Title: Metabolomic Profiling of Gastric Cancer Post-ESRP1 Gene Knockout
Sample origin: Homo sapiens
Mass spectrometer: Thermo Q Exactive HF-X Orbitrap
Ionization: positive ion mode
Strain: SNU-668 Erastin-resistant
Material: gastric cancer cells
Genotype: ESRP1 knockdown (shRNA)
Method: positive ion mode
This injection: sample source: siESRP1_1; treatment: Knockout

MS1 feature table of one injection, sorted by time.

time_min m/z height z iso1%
5.02 88.0761 7.2e6 1 5
5.02 94.0653 1.3e6 - -
5.03 88.1125 9.9e6 - -
5.03 104.0610 2.5e6 - -
5.06 585.2522 1.2e6 - -
5.06 144.0686 3.2e6 - -
5.07 125.0379 5.4e6 - -
5.07 74.0327 4.3e6 - -
5.08 82.0142 1.4e7 1 3
5.08 114.0735 8.2e6 - -
5.08 194.1173 1.2e6 - -
5.08 398.2044 8.8e5 - -
5.10 102.0916 1.2e7 - -
5.10 88.1125 1.0e7 - -
5.10 92.0529 2.1e6 - -
5.10 830.9182 8.5e5 - -
5.12 398.6627 7.9e5 - -
5.13 102.0917 1.1e7 - -
5.13 83.0860 5.9e6 - -
5.13 130.0168 5.0e6 - -
5.15 88.1125 1.1e7 - -
5.15 190.1008 7.8e5 - -
5.16 811.7245 8.8e5 - -
5.17 94.0653 1.1e6 - -
5.17 84.0952 2.7e6 - -
5.17 170.0232 9.8e5 - -
5.17 819.7172 9.6e5 - -
5.18 84.0783 2.4e6 - -
5.19 323.2168 2.8e6 1 16
5.19 242.0573 1.2e6 - -
5.20 102.0916 1.4e7 - -
5.20 84.0669 2.4e6 - -
5.20 301.1403 1.0e6 - -
5.21 100.0247 1.2e7 - -
5.21 104.0626 2.1e6 - -
5.23 333.2007 8.8e5 - -
5.24 88.1125 1.2e7 - -
5.24 200.9728 9.5e5 - -
5.24 172.1523 9.1e5 - -
5.24 238.0892 4.6e6 1 19
5.25 83.0860 6.2e6 1 11
5.25 91.0451 2.9e6 - -
5.26 171.1490 8.6e6 - -
5.28 100.0247 1.2e7 - -
5.28 129.0200 4.9e6 - -
5.28 172.0698 1.7e6 - -
5.28 280.1618 9.5e5 - -
5.28 142.0348 8.2e5 - -
5.30 88.1125 1.2e7 - -
5.31 252.1076 1.3e6 - -
5.31 170.0573 9.1e5 - -
5.31 216.1955 8.7e5 - -
5.31 170.0248 8.2e5 - -
5.32 119.9877 1.1e6 - -
5.33 398.2820 1.2e6 - -
5.33 310.3097 9.5e5 - -
5.34 84.0680 8.2e5 - -
5.34 86.0879 8.1e5 - -
5.35 82.5511 1.0e6 - -
5.35 151.0689 8.1e5 - -
5.36 262.2371 1.2e7 1 16
5.36 435.2344 1.8e6 - -
5.36 210.1278 1.6e6 - -
5.36 186.0435 1.3e6 - -
5.36 151.0006 9.6e5 - -
5.37 419.2605 1.0e7 1 22
5.37 397.2786 6.5e6 - -
5.37 200.1641 9.8e5 - -
5.37 82.5236 9.4e5 - -
5.37 170.0571 8.3e5 - -
5.38 103.1120 8.4e6 - -
5.38 170.0628 2.0e6 - -
5.39 100.0246 1.2e7 - -
5.39 174.1850 1.0e6 - -
5.40 113.0599 1.2e6 - -
5.40 581.8146 8.7e5 - -
5.41 114.0735 7.8e6 - -
5.41 190.1010 8.5e5 - -
5.42 88.1125 1.2e7 - -
5.42 581.5639 9.1e5 2 92
5.42 82.0399 8.6e5 - -
5.42 74.0327 4.9e6 - -
5.42 306.2631 2.2e6 - -
5.42 142.0529 8.3e5 - -
5.43 100.0246 1.3e7 - -
5.43 140.0555 5.3e6 - -
5.43 171.0700 4.1e6 - -
5.43 144.0687 3.9e6 - -
5.43 170.0470 7.9e5 - -
5.43 88.9907 7.8e5 - -
5.44 104.0609 2.9e6 - -
5.44 146.0297 1.9e6 - -
5.44 118.0350 1.6e6 - -
5.45 317.1886 5.3e6 1 19
5.45 104.1153 8.7e5 - -
5.45 112.5661 8.4e5 - -
5.46 125.0379 6.0e6 - -
5.46 89.0713 1.1e6 - -
5.46 111.0204 9.1e5 - -
5.47 100.0246 1.3e7 - -
5.48 102.0916 1.3e7 - -
5.48 88.1125 1.2e7 - -
5.48 84.0118 2.5e6 - -
5.49 103.1120 8.5e6 - -
5.49 84.0955 2.7e6 - -
5.49 84.0841 2.7e6 - -
5.49 117.9906 2.7e6 - -
5.49 104.0613 2.5e6 - -
5.49 151.0698 8.1e5 - -
5.50 243.0001 1.5e6 - -
5.50 329.0044 1.2e6 - -
5.50 262.0310 9.5e5 - -
5.51 113.1075 8.6e5 - -
5.52 112.0064 4.4e6 - -
5.52 84.0781 2.5e6 - -
5.52 142.0530 9.4e5 - -
5.52 100.0246 1.3e7 - -
5.52 147.0500 8.8e6 - -
5.52 84.0674 2.7e6 - -
5.52 101.0254 2.1e6 - -
5.52 94.0287 1.2e6 - -
5.52 151.0011 9.1e5 - -
5.53 104.0612 3.1e6 - -
5.53 167.0126 2.2e6 - -
5.53 94.0485 1.0e6 - -
5.53 225.9863 8.1e5 - -
5.54 83.0392 8.3e6 - -
5.54 83.5396 2.1e6 - -
5.54 92.5415 1.1e6 - -
5.54 82.5238 9.2e5 - -
5.55 275.1188 2.1e6 - -
5.55 83.0361 1.6e6 - -
5.55 136.0009 8.0e5 - -
5.56 261.0300 2.8e6 - -
5.56 243.0197 1.1e6 - -
5.56 84.0952 2.5e6 - -
5.56 131.0373 9.4e5 - -
5.56 170.0229 9.3e5 - -
5.57 84.0781 2.4e6 - -
5.59 218.9833 1.6e6 - -
5.59 299.9450 9.9e5 - -
5.59 309.9737 9.1e5 - -
5.59 136.0616 8.2e5 - -
5.60 612.2662 3.8e6 2 72
5.60 623.2508 1.5e6 2 64
5.60 277.0157 9.9e5 - -
5.61 84.0671 2.7e6 - -
5.61 119.0554 2.0e6 - -
5.61 295.0453 1.5e6 - -
5.61 89.5453 1.1e6 - -
5.61 143.0483 8.8e5 - -
5.61 111.0606 8.1e5 - -
5.62 83.0150 2.3e6 - -
5.62 130.0405 8.1e5 - -
5.62 85.0875 7.8e5 - -
5.63 178.0477 2.9e6 - -
5.63 102.5530 2.4e6 - -
5.63 104.0624 2.4e6 - -
5.63 251.0011 1.1e6 - -
5.63 100.0246 1.4e7 - -
5.63 180.0449 1.7e6 - -
5.63 173.0669 1.6e6 - -
5.63 305.0743 1.2e6 - -
5.64 103.1120 8.6e6 1 9
5.64 124.0411 6.4e6 - -
5.64 104.5596 4.9e6 - -
5.64 117.0398 2.3e6 - -
5.64 101.0451 1.2e6 - -
5.64 162.0792 1.0e6 - -
5.64 79.0421 8.5e5 - -
5.64 160.5506 8.3e5 - -
5.64 159.0558 7.9e5 - -
5.65 159.0168 2.6e6 - -
5.65 267.0124 2.1e6 - -
5.66 284.0459 1.1e7 1 30
5.66 265.0150 7.7e6 - -
5.66 223.9886 2.6e6 - -
5.66 275.0181 2.2e6 - -
5.66 115.0115 1.5e6 - -
5.66 207.1074 1.2e6 - -
5.66 92.0432 8.9e5 - -
5.66 163.0751 7.8e5 - -
5.66 74.5311 6.8e6 - -
5.66 254.9862 4.4e6 - -
5.66 168.0503 2.8e6 - -
5.66 111.0122 1.3e6 - -
5.67 99.0294 1.5e6 - -
5.67 304.0781 1.5e6 - -
5.67 130.0738 1.1e6 - -
5.67 223.0922 8.4e5 - -
5.68 144.0687 5.0e6 - -
5.68 190.0975 2.0e6 - -
5.68 158.0661 1.0e6 - -
5.69 91.5427 6.1e6 - -
5.69 160.0817 5.0e6 1 10
5.69 141.0507 4.3e6 - -
5.69 249.1550 1.0e6 - -
5.69 179.0681 8.5e5 - -
5.69 398.2045 8.3e5 - -
5.69 105.0613 7.8e5 - -
5.70 171.0662 1.4e7 1 16
5.70 100.0246 1.2e7 - -
5.70 138.0273 5.9e6 1 15
5.70 74.0328 5.9e6 - -
5.70 129.0396 5.3e6 - -
5.70 186.0609 1.4e6 - -
5.70 141.1133 9.2e5 - -
5.70 331.2161 3.4e6 1 23
5.70 84.0380 1.6e6 - -
5.70 233.9677 1.1e6 - -
5.70 217.1156 8.4e5 - -
5.71 241.9991 4.9e6 - -
5.71 303.0768 4.5e6 - -
5.71 286.0431 3.6e6 1 19
5.71 231.9704 1.9e6 - -
5.71 243.9966 1.3e6 - -
5.71 232.1209 1.3e6 - -
5.72 102.0916 1.3e7 - -
5.72 139.5271 2.0e6 - -
5.73 104.0623 2.2e6 - -
5.73 161.0140 1.2e6 - -
5.73 189.0774 8.9e5 - -
5.73 240.9950 8.8e5 - -
5.73 111.0606 7.9e5 - -
5.73 734.9807 7.7e5 - -
5.74 218.1206 1.6e6 - -
5.75 221.1379 1.4e6 - -
5.76 167.9934 2.1e6 - -
5.76 177.1119 1.0e6 - -
5.76 591.3586 8.4e5 - -
5.78 345.2374 5.8e6 1 25
5.79 970.1135 9.9e5 - -
5.79 611.3749 8.1e5 - -
5.80 104.0610 3.2e6 - -
5.80 84.0950 2.4e6 - -
5.80 282.0052 8.2e5 - -
5.81 274.0171 7.0e6 - -
5.81 276.0143 4.5e6 - -
5.81 143.0035 4.3e6 - -
5.81 157.0582 4.1e6 - -
5.81 256.9834 3.1e6 1 19
5.81 82.5410 1.0e6 - -
5.81 331.2044 5.7e6 1 18
5.81 239.1486 3.0e6 - -
5.81 84.0784 2.4e6 - -
5.81 170.0628 2.4e6 - -
5.81 143.0746 1.4e6 - -
5.81 341.2620 1.1e6 - -
5.81 267.9828 1.0e6 - -
5.81 962.4539 9.6e5 - -
5.81 171.0432 8.8e5 - -
5.82 455.3202 6.7e6 1 27
5.82 74.0328 5.3e6 - -
5.82 493.2760 3.2e6 - -
5.82 104.0626 2.8e6 - -
5.82 294.0494 9.0e5 - -
5.83 159.0864 2.9e6 - -
5.83 266.0160 2.1e6 - -
5.83 153.0392 1.8e6 - -
5.83 97.0012 1.1e6 - -
5.83 130.0738 1.0e6 - -
5.83 170.0745 1.0e6 - -
5.83 223.0921 8.6e5 - -
5.84 169.0456 5.4e6 - -
5.84 95.5459 3.0e6 - -
5.84 293.0480 2.5e6 - -
5.84 113.0762 1.7e6 - -
5.84 190.0741 1.3e6 - -
5.84 255.9873 1.2e6 - -
5.84 179.0682 8.9e5 - -
5.84 160.5506 8.0e5 - -
5.84 183.0976 1.4e7 - -
5.84 202.1285 8.7e6 1 13
5.84 230.1233 8.3e6 - -
5.84 188.0765 6.4e6 - -
5.84 238.1409 4.0e6 - -
5.84 168.0252 3.8e6 - -
5.84 94.5439 3.7e6 - -
5.84 191.0944 2.6e6 - -
5.84 214.1797 2.4e6 - -
5.84 198.0846 1.9e6 - -
5.84 170.0232 1.4e6 - -
5.84 283.0193 1.4e6 - -
5.84 301.0360 1.2e6 - -
5.84 170.1077 8.8e5 - -
5.84 239.6498 8.6e5 - -
5.84 219.1437 8.3e5 - -
5.85 94.5471 1.3e7 - -
5.85 216.1591 1.3e7 1 14
5.85 340.2586 6.1e6 - -
5.85 170.1173 3.6e6 - -
5.85 161.1019 3.0e6 - -
5.85 453.3422 2.4e6 - -
5.85 213.0900 2.2e6 - -
5.85 141.0562 1.3e6 - -
5.85 161.0379 1.1e6 - -
5.85 331.2160 8.8e5 - -
5.85 179.1127 8.4e5 - -
5.86 341.2215 2.6e6 - -
5.86 217.1156 1.1e6 - -
5.86 240.1459 9.7e5 - -
5.86 89.0601 9.6e5 - -
5.86 299.1746 8.6e5 - -
5.87 246.9547 2.1e6 - -
5.87 181.0819 1.3e6 - -
5.87 494.2797 9.6e5 - -
5.87 278.0118 9.4e5 - -
5.87 479.3082 9.3e5 - -
5.87 209.0517 9.3e5 - -
5.88 140.0555 7.5e6 - -
5.88 182.0327 5.7e6 - -
5.88 203.0608 5.1e6 - -
5.88 192.0615 4.8e6 - -
5.88 222.0917 3.0e6 - -
5.88 124.0437 2.0e6 - -
5.88 194.0591 9.3e5 - -
5.88 257.1676 8.0e5 - -
5.88 185.0952 2.1e6 - -
5.88 212.0934 1.7e6 - -
5.88 227.1250 1.7e6 - -
5.88 210.1277 1.6e6 - -
5.88 87.0444 9.1e5 - -
5.88 112.5660 8.7e5 - -
5.88 205.1432 8.4e5 - -
5.89 141.0063 1.1e7 - -
5.89 164.0666 5.8e6 - -
5.89 187.0561 2.3e6 - -
5.89 94.0287 1.6e6 - -
5.89 228.0825 1.5e6 - -
5.89 94.0640 1.0e6 - -
5.89 225.1448 9.2e5 - -
5.89 221.0957 7.8e5 - -
5.90 263.9883 3.4e6 1 28
5.90 95.0474 2.6e6 - -
5.90 140.0249 1.2e6 - -
5.90 319.2736 8.1e5 - -
5.90 82.5239 8.0e5 - -
5.91 160.0372 5.9e6 - -
5.91 162.0344 3.0e6 - -
5.91 184.0299 2.8e6 - -
5.91 200.1128 2.5e6 - -
5.91 268.1931 1.9e6 - -
5.91 204.1262 1.5e6 - -
5.91 231.1249 1.4e6 - -
5.91 201.0637 1.1e7 1 12
5.91 269.2007 7.5e6 1 24
5.91 220.0945 5.3e6 - -
5.91 84.0670 3.4e6 - -
5.91 267.1850 1.9e6 - -
5.91 185.1071 1.4e6 - -
5.92 513.3621 4.9e6 1 34
5.92 103.0506 3.9e6 - -
5.92 184.0986 3.5e6 - -
5.92 334.2943 3.4e6 - -
5.92 551.3178 2.8e6 1 23
5.92 268.1693 2.6e6 - -
5.92 244.9575 2.6e6 1 24
5.92 442.3363 2.1e6 - -
5.92 398.2043 1.5e6 - -
5.92 285.0165 1.4e6 - -
5.92 179.0538 1.1e6 - -
5.92 291.0071 9.0e5 - -
5.92 183.0335 8.3e5 - -
5.92 181.1069 7.7e5 - -
5.93 447.2917 2.2e6 - -
5.93 214.1797 2.2e6 - -
5.93 171.1489 2.0e6 - -
5.93 228.2318 1.7e6 - -
5.93 357.2200 1.6e6 - -
5.93 202.6594 9.7e5 - -
5.93 280.1619 8.6e5 - -
5.94 144.0687 3.5e6 - -
5.94 202.2162 2.1e6 - -
5.94 355.5962 2.1e6 - -
5.94 184.1180 1.7e6 - -
5.94 221.1593 1.3e6 - -
5.94 194.1554 1.0e6 - -
5.94 443.2317 1.0e6 - -
5.94 192.6464 8.1e5 - -
5.94 104.1153 7.8e5 - -
5.95 425.2232 1.7e6 - -
5.95 107.0858 8.4e5 - -
5.95 416.3106 8.3e5 - -
5.95 329.0043 7.9e5 - -
5.95 144.1381 7.4e6 - -
5.95 232.1361 3.3e6 - -
5.95 150.1123 2.7e6 - -
5.95 236.0305 2.0e6 - -
5.95 309.1261 1.2e6 - -
5.95 108.0810 7.7e5 - -
5.96 382.1532 4.0e6 - -
5.96 182.1537 1.5e6 - -
5.96 129.1022 8.5e5 - -
5.97 226.1797 3.2e6 - -
5.97 355.0951 2.2e6 - -
5.97 244.1902 1.8e6 - -
5.97 130.0862 1.7e6 - -
5.97 359.2358 1.4e6 - -
5.97 113.1075 1.3e6 - -
5.97 266.1723 1.1e6 - -
